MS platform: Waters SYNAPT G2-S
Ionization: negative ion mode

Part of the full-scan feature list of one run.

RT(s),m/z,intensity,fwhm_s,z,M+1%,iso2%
537,299.313,4.8e2,24,-,-,-
537,805.500,4.5e2,24,-,-,-
540,155.912,1.8e3,24,-,-,-
540,139.043,1.3e3,24,-,-,-
540,242.225,8.4e2,24,-,-,-
540,62.012,6.7e2,24,-,-,-
540,611.389,5.1e2,24,-,-,-
543,325.241,1.6e4,24,-,-,-
543,283.317,1.5e3,24,1,29,-
543,189.051,1.3e3,24,-,-,-
543,309.227,1.3e3,24,1,25,-
543,939.742,9.8e2,24,-,-,-
543,327.240,8.1e2,24,-,-,-
543,384.255,7.9e2,24,-,-,-
543,281.301,7.7e2,24,-,-,-
543,266.202,6.8e2,24,-,-,-
543,294.235,6.6e2,24,-,-,-
543,242.992,5.7e2,24,-,-,-
546,159.014,2.7e3,24,-,-,-
546,274.140,1.0e3,24,-,-,-
546,180.920,1.0e3,24,-,-,-
546,1063.757,7.1e2,24,-,-,-
546,356.221,6.5e2,24,-,-,-
546,337.262,6.0e2,24,-,-,-
546,949.771,5.5e2,24,-,-,-
546,166.138,5.4e2,24,-,-,-
546,941.742,5.2e2,32,-,-,-
546,307.212,4.6e2,24,-,-,-
560,178.888,2.3e3,244,-,-,-
560,289.140,7.4e2,82,-,-,-
563,146.971,2.5e3,446,-,-,-
563,130.976,1.4e3,466,-,-,-
563,159.878,5.5e2,35,-,-,-
563,203.066,4.7e2,440,-,-,-
566,134.875,1.4e3,21,-,-,-
566,132.878,1.1e3,18,-,-,-
566,136.873,6.8e2,15,-,-,-
566,491.336,5.1e2,32,1,49,-
569,155.883,3.3e3,41,-,-,-
569,157.881,2.8e3,32,-,-,-
569,766.483,1.6e3,15,1,56,-
569,224.807,6.3e2,29,-,-,-
569,201.999,4.7e2,105,-,-,-
569,226.805,4.6e2,24,-,-,-
572,247.811,7.0e2,247,-,-,-
572,581.493,6.0e2,76,1,57,-
586,174.963,6.7e3,495,-,-,-
604,180.038,5.6e2,70,-,-,-
607,174.009,6.7e2,267,-,-,-
607,741.442,4.8e2,70,-,-,-
621,740.438,8.0e2,332,-,-,-
621,1064.558,6.1e2,64,-,-,-
621,737.428,5.0e2,251,-,-,-
624,805.346,5.0e2,296,-,-,-
636,940.566,7.0e2,101,-,-,-
641,736.426,8.8e2,274,-,-,-
647,750.488,1.0e3,17,-,-,-
656,966.577,6.2e2,130,-,-,-
662,806.527,7.7e2,14,-,-,-
670,640.583,6.3e2,78,1,57,-
685,832.538,4.9e2,32,1,47,-
694,62.000,8.4e2,321,-,-,-
694,715.420,8.4e2,270,-,-,-
699,572.398,5.2e2,73,1,51,-
720,791.430,4.6e2,17,-,-,-
760,57.987,4.9e2,90,-,-,-
801,312.168,1.3e3,195,-,-,-
801,183.018,5.4e2,78,-,-,-
804,339.193,2.6e4,296,1,20,5
804,325.178,2.4e4,302,1,18,5
804,168.997,1.2e3,394,-,-,-
804,407.173,1.1e3,253,-,-,-
804,381.233,7.3e2,44,-,-,-
807,353.205,7.8e2,157,1,33,-
807,395.247,5.4e2,49,-,-,-
810,311.164,6.1e3,420,-,-,-
810,353.193,9.1e2,373,-,-,-
810,377.262,5.7e2,390,-,-,-
810,195.072,5.2e2,105,-,-,-
815,501.288,9.0e3,46,1,33,-
815,695.498,2.3e3,81,-,-,-
815,505.310,9.6e2,35,1,37,-
815,477.302,7.4e2,32,-,-,-
815,669.410,6.1e2,32,-,-,-
815,292.944,5.4e2,55,-,-,-
815,283.189,5.3e2,73,-,-,-
815,966.576,5.0e2,78,-,-,-
815,473.286,4.8e2,61,-,-,-
815,327.248,4.6e2,67,-,-,-
815,207.074,4.6e2,328,-,-,-
818,355.148,3.4e3,212,1,32,12
818,235.103,2.4e3,43,-,-,-
818,321.206,1.4e3,186,1,28,21
818,299.256,1.2e3,356,-,-,-
818,491.317,1.1e3,29,1,30,-
818,658.355,1.1e3,49,1,60,-
818,515.303,1.1e3,38,1,39,-
818,1063.552,1.1e3,257,-,-,-
818,279.231,6.4e2,41,-,-,-
818,613.357,6.3e2,70,-,-,-
818,367.220,6.1e2,55,-,-,-
818,457.298,5.9e2,171,-,-,-
818,505.329,5.8e2,32,-,-,-
818,463.288,5.2e2,72,-,-,-
818,421.211,4.6e2,192,-,-,-
821,838.417,1.9e3,229,-,-,-
821,473.260,1.3e3,58,1,34,-
821,393.159,1.0e3,515,1,26,-
821,730.385,9.1e2,61,-,-,-
821,279.162,8.3e2,370,-,-,-
821,684.381,7.6e2,72,-,-,-
821,253.218,7.0e2,49,-,-,-
821,519.343,5.8e2,32,1,44,-
821,249.117,5.4e2,64,-,-,-
821,291.078,4.9e2,136,-,-,-
821,571.313,4.5e2,41,-,-,-
824,383.177,4.7e3,46,1,34,9
824,255.233,2.2e3,44,1,15,-
824,281.247,1.9e3,43,1,23,-
824,491.334,1.3e3,58,1,45,30
824,221.088,1.3e3,70,-,-,-
824,772.428,1.1e3,84,1,69,-
824,381.162,1.1e3,67,-,-,-
824,940.566,8.9e2,393,1,82,40
824,683.375,8.6e2,72,-,-,-
824,533.355,8.5e2,23,-,-,-
824,612.354,7.2e2,37,-,-,-
824,686.382,6.0e2,49,-,-,-
824,527.283,5.9e2,40,-,-,-
824,382.166,5.5e2,55,-,-,-
824,569.302,5.3e2,67,-,-,-
824,439.361,4.8e2,64,-,-,-
824,616.311,4.8e2,61,-,-,-
824,263.132,4.8e2,47,-,-,-
824,395.303,4.8e2,37,-,-,-
827,283.262,4.0e3,43,1,24,-
827,709.512,1.8e3,73,1,54,19
827,791.428,7.9e2,69,1,48,-
827,307.190,7.0e2,373,-,-,-
827,479.351,6.9e2,46,1,41,-
827,503.294,6.6e2,35,-,-,-
827,369.290,6.0e2,75,-,-,-
827,225.019,5.9e2,344,-,-,-
827,641.334,5.6e2,52,-,-,-
827,726.427,5.1e2,58,-,-,-
830,724.527,9.4e2,21,-,-,-
830,788.915,8.4e2,171,-,-,-
830,653.456,6.8e2,58,-,-,-
830,627.413,6.7e2,46,1,62,-
830,731.387,6.2e2,61,1,55,-
830,598.467,6.1e2,52,-,-,-
830,411.369,6.0e2,66,-,-,-
830,840.498,4.8e2,32,1,81,49
833,837.413,4.0e3,105,-,-,-
833,726.571,1.9e3,15,1,37,17
833,939.562,1.5e3,329,-,-,-
833,1063.552,9.1e2,29,1,85,-
833,839.415,7.6e2,47,-,-,-
833,682.486,7.2e2,72,1,39,-
833,716.546,6.5e2,67,-,-,-
833,425.347,6.2e2,55,-,-,-
833,397.318,5.7e2,46,-,-,-
833,717.546,5.5e2,17,-,-,-
833,582.490,4.9e2,35,-,-,-
836,481.403,8.4e2,67,-,-,-
839,737.540,2.1e3,61,1,52,-
839,395.377,7.2e2,92,-,-,-
844,383.341,7.3e2,58,-,-,-
844,453.375,6.2e2,72,-,-,-
844,749.483,5.2e2,72,-,-,-
844,517.362,5.0e2,69,-,-,-
847,637.549,6.6e3,14,1,43,-
847,639.406,1.4e3,52,1,46,-
847,627.520,1.3e3,14,-,-,-
847,789.562,5.8e2,14,-,-,-
850,681.484,1.7e3,75,-,-,-
853,723.527,1.9e3,67,1,41,-
853,740.587,1.5e3,15,1,62,-
853,696.501,1.0e3,84,-,-,-
853,730.562,6.4e2,12,1,57,-
853,737.504,5.3e2,75,1,42,-
856,640.583,1.7e3,53,1,47,-
856,581.491,1.6e3,66,1,46,-
856,691.489,1.4e3,82,1,46,45
856,714.574,1.3e3,12,-,-,-
856,667.470,1.3e3,66,1,48,-
856,682.552,7.9e2,38,1,41,-
856,381.362,5.2e2,84,-,-,-
856,782.554,5.0e2,44,-,-,-
859,297.150,1.3e3,611,-,-,-
859,572.398,1.1e3,72,-,-,-
859,599.491,6.5e2,81,1,62,68
859,467.389,4.6e2,66,-,-,-
865,654.558,7.5e2,32,1,43,-
865,367.348,5.9e2,72,-,-,-
868,754.602,3.2e3,35,1,59,-
868,744.575,1.5e3,43,1,53,44
868,692.573,8.3e2,20,-,-,-
868,822.575,7.6e2,17,-,-,-
868,708.599,7.3e2,29,-,-,-
868,699.586,6.0e2,52,-,-,-
873,728.588,2.4e3,58,1,49,-
873,765.567,1.6e3,40,1,50,-
873,718.561,1.1e3,26,-,-,-
873,796.567,1.0e3,20,-,-,-
873,696.568,9.0e2,37,1,46,-
873,666.561,8.4e2,43,-,-,-
873,789.554,5.7e2,73,-,-,-
876,609.520,3.2e3,81,1,48,-
876,573.401,6.5e2,75,-,-,-
876,693.490,6.2e2,72,-,-,-
876,705.499,5.6e2,64,-,-,-
882,668.575,1.3e3,21,1,56,-
882,765.520,8.0e2,70,-,-,-
885,768.616,1.3e3,18,1,71,-
885,713.598,1.3e3,15,-,-,-
885,751.555,9.6e2,49,1,46,-
885,698.582,9.6e2,40,-,-,-
885,760.590,5.4e2,29,-,-,-
885,759.590,5.4e2,29,-,-,-
885,822.582,4.9e2,32,-,-,-
888,710.582,2.4e3,32,1,53,-
888,742.604,1.9e3,32,1,46,-
888,680.575,1.1e3,26,1,57,-
888,700.556,1.0e3,29,1,48,-
888,732.575,8.1e2,29,-,-,-
888,702.567,6.9e2,38,-,-,-
888,840.503,6.4e2,110,1,66,-
888,664.581,5.3e2,26,-,-,-
891,731.475,1.1e4,17,1,45,15
894,766.573,6.9e2,20,-,-,-
897,682.589,1.3e3,29,1,43,-
902,694.590,3.5e3,14,1,37,-
902,782.632,1.7e3,32,-,-,-
902,726.611,1.6e3,32,-,-,-
902,777.547,1.3e3,32,1,58,26
902,712.596,1.3e3,44,-,-,-
902,684.566,1.0e3,26,1,61,-
902,772.603,7.7e2,32,1,78,-
902,765.538,6.6e2,46,-,-,-
902,341.101,5.1e2,116,-,-,-
902,808.572,4.8e2,32,-,-,-
905,756.617,2.8e3,34,1,58,-
905,724.598,1.7e3,29,1,51,-
905,764.524,1.3e3,125,-,-,-
905,746.592,1.3e3,20,-,-,-
905,748.588,5.8e2,29,-,-,-
905,716.577,4.6e2,26,-,-,-
908,822.655,6.4e2,49,1,72,-
908,941.564,5.5e2,261,-,-,-
908,239.068,4.7e2,171,-,-,-
911,696.604,1.9e3,26,1,53,-
911,779.583,7.2e2,58,1,64,-
911,796.646,7.1e2,26,1,67,-
914,740.625,3.0e3,29,1,47,-
914,730.594,1.0e3,29,1,53,-
917,738.611,2.9e3,23,1,48,-
917,770.633,1.9e3,26,1,65,23
917,708.604,1.4e3,26,1,41,-
917,760.604,7.4e2,20,1,51,50
917,692.612,6.2e2,23,-,-,-
917,379.146,6.0e2,323,-,-,-
917,505.475,5.6e2,23,-,-,-
917,760.574,5.0e2,61,-,-,-
920,1122.842,5.0e2,24,-,-,-
923,710.619,1.5e3,29,1,51,-
923,793.599,7.8e2,52,1,57,-
923,239.132,6.1e2,367,-,-,-
923,381.220,5.8e2,367,-,-,-
926,780.653,9.8e2,23,-,-,-
926,810.658,7.6e2,26,-,-,-
926,744.609,6.3e2,23,-,-,-
931,763.522,2.2e3,131,-,-,-
931,722.618,1.9e3,23,1,46,-
931,774.619,9.0e2,23,-,-,-
934,752.624,9.9e2,26,-,-,-
934,865.524,7.0e2,130,-,-,-
934,776.619,5.0e2,17,-,-,-
934,267.197,4.6e2,363,-,-,-
937,784.646,2.1e3,23,1,56,-
937,807.613,1.4e3,20,1,51,-
937,765.524,8.0e2,58,1,43,-
937,955.577,6.4e2,136,-,-,-
937,836.668,6.0e2,46,1,70,-
937,795.536,5.3e2,154,-,-,-
937,833.592,5.2e2,98,-,-,-
940,768.654,3.8e3,21,1,58,19
940,724.633,2.7e3,18,1,46,-
940,754.638,1.6e3,26,-,-,-
940,798.660,1.6e3,18,-,-,-
940,794.666,1.4e3,18,1,56,-
940,758.623,1.1e3,21,1,56,-
940,223.033,9.7e2,177,-,-,-
940,714.604,7.9e2,18,-,-,-
940,239.065,4.9e2,98,-,-,-
940,760.565,4.6e2,110,1,77,-
943,766.637,1.4e3,21,1,61,-
943,753.625,1.2e3,18,-,-,-
943,736.631,8.5e2,18,-,-,-
943,727.612,8.3e2,21,1,61,-
943,701.598,8.1e2,15,-,-,-
943,788.633,5.8e2,29,-,-,-
946,821.626,9.8e2,21,1,60,-
946,954.575,8.4e2,130,1,75,47
949,808.680,6.4e2,17,-,-,-
949,820.678,6.3e2,29,-,-,-
949,836.641,5.7e2,29,-,-,-
949,611.506,5.6e2,14,-,-,-
949,849.655,5.1e2,26,-,-,-
952,782.666,1.8e3,20,-,-,-
952,738.646,1.3e3,20,1,68,-
952,836.555,6.3e2,113,-,-,-
952,835.638,6.1e2,29,-,-,-
955,812.674,1.7e3,20,1,44,-
955,750.646,1.6e3,23,-,-,-
955,715.612,8.1e2,23,-,-,-
955,759.565,7.8e2,108,-,-,-
955,100.938,5.4e2,151,-,-,-
955,380.261,4.7e2,232,-,-,-
959,242.946,1.1e3,286,-,-,-
959,822.693,8.3e2,17,-,-,-
963,805.564,4.5e3,110,1,57,34
963,796.682,2.8e3,12,1,51,-
963,752.659,2.3e3,17,1,53,-
963,755.638,1.9e3,20,1,54,-
963,703.614,9.9e2,12,-,-,-
963,786.654,8.0e2,23,-,-,-
963,988.712,5.4e2,55,-,-,-
966,729.627,4.2e3,17,1,59,16
966,764.658,8.6e2,12,-,-,-
966,781.652,8.1e2,17,-,-,-
966,152.987,7.7e2,165,-,-,-
966,611.278,5.7e2,21,-,-,-
966,836.709,5.4e2,12,-,-,-
966,866.526,5.2e2,133,-,-,-
966,267.160,5.0e2,157,-,-,-
969,269.212,6.9e2,358,-,-,-
972,766.674,1.3e3,15,-,-,-
972,835.553,1.1e3,110,-,-,-
972,717.627,9.5e2,12,-,-,-
975,743.640,1.5e3,15,1,48,-
975,778.674,1.3e3,21,-,-,-
975,810.696,1.1e3,12,1,64,-
975,274.981,8.4e2,197,-,-,-
975,850.721,5.6e2,12,-,-,-
975,833.595,5.4e2,67,1,62,-
978,236.108,2.9e3,247,-,-,-
978,271.228,1.4e3,285,1,25,-
978,879.596,1.2e3,104,1,42,-
978,1029.730,8.2e2,9,-,-,-
978,311.182,6.3e2,61,-,-,-
978,344.128,6.2e2,364,-,-,-
978,113.937,5.1e2,264,-,-,-
981,309.168,4.8e3,361,-,-,-
981,713.423,2.8e3,382,-,-,-
981,780.689,2.2e3,11,-,-,-
981,731.642,2.0e3,11,-,-,-
981,187.105,6.8e2,283,-,-,-
981,770.656,5.1e2,20,-,-,-
984,757.654,3.0e3,20,-,-,-
984,783.667,1.4e3,17,1,67,-
984,1055.782,6.5e2,23,-,-,-
988,295.949,1.1e3,192,-,-,-
988,211.103,8.0e2,130,-,-,-
988,93.046,5.8e2,242,-,-,-
988,934.765,5.8e2,37,-,-,-
988,162.028,5.8e2,283,-,-,-
988,876.736,5.6e2,17,-,-,-
988,168.038,4.6e2,154,-,-,-
991,204.976,1.6e3,221,-,-,-
991,715.423,1.1e3,361,-,-,-
991,220.151,7.5e2,194,-,-,-
991,186.046,5.2e2,289,-,-,-
991,249.188,4.5e2,238,-,-,-
994,361.156,9.1e2,222,-,-,-
994,101.945,7.3e2,306,-,-,-
994,992.800,6.5e2,12,-,-,-
994,920.753,6.3e2,26,1,68,-
994,956.756,6.2e2,20,-,-,-
994,796.675,5.3e2,26,-,-,-
994,292.947,5.0e2,186,-,-,-
994,167.115,4.8e2,181,-,-,-
998,293.175,1.4e4,361,1,19,-
998,309.142,1.5e3,271,-,-,-
998,227.133,7.3e2,232,-,-,-
998,409.297,6.3e2,44,-,-,-
998,325.160,6.2e2,218,-,-,-
998,938.756,5.5e2,29,1,73,-
1001,221.158,1.9e3,232,-,-,-
1001,808.712,1.1e3,12,-,-,-
1001,988.709,8.9e2,104,-,-,-
1001,831.595,6.5e2,142,-,-,-
1001,429.136,6.4e2,178,-,-,-
1001,313.234,5.6e2,353,-,-,-
1001,351.211,4.8e2,358,-,-,-
1001,937.783,4.8e2,23,-,-,-
1001,172.949,4.8e2,197,-,-,-
1001,367.275,4.7e2,168,-,-,-
1004,195.072,8.0e2,212,-,-,-
1004,962.793,7.0e2,26,-,-,-
